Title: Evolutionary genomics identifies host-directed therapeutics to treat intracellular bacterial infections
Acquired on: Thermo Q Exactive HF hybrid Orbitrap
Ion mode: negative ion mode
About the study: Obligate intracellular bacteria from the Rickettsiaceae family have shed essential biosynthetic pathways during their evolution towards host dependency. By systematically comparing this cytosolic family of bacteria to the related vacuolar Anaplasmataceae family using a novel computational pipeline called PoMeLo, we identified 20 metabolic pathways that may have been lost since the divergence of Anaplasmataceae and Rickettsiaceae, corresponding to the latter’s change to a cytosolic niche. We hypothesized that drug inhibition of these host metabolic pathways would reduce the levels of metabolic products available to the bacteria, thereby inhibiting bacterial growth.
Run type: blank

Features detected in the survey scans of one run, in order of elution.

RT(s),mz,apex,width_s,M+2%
519,305.085,7.7e4,3,-
519,203.937,5.9e4,5,-
519,236.091,5.8e4,2,-
520,227.013,5.2e5,4,-
520,194.906,2.0e5,6,-
520,192.032,1.0e5,4,-
520,412.882,9.3e4,8,-
520,295.000,8.7e4,4,-
520,189.977,8.2e4,3,-
520,142.975,8.2e4,8,-
520,198.918,6.1e4,8,-
520,275.011,5.9e4,4,-
520,196.950,5.1e4,4,-
520,216.928,5.7e5,8,-
520,159.965,1.2e5,5,-
520,367.012,9.7e4,3,-
520,299.919,9.1e4,7,-
520,231.998,9.0e4,6,-
520,304.956,7.2e4,4,-
520,356.927,7.2e4,3,-
520,252.984,5.2e4,4,-
520,195.906,4.6e4,3,-
521,237.897,1.5e5,6,-
521,154.928,1.4e5,6,-
521,264.867,8.3e4,3,-
521,221.903,8.0e4,6,-
521,194.988,6.4e4,54,-
521,192.954,6.4e4,3,-
521,132.946,6.1e4,6,-
521,78.959,2.9e5,3,-
521,248.922,2.2e5,6,-
521,336.887,1.4e5,8,-
521,235.926,4.7e4,8,-
521,305.885,4.6e4,6,-
522,231.864,5.2e4,3,-
523,164.957,4.4e5,4,-
523,132.868,1.6e5,4,-
523,146.966,1.5e5,4,-
523,181.947,1.5e5,7,-
523,213.880,1.1e5,4,-
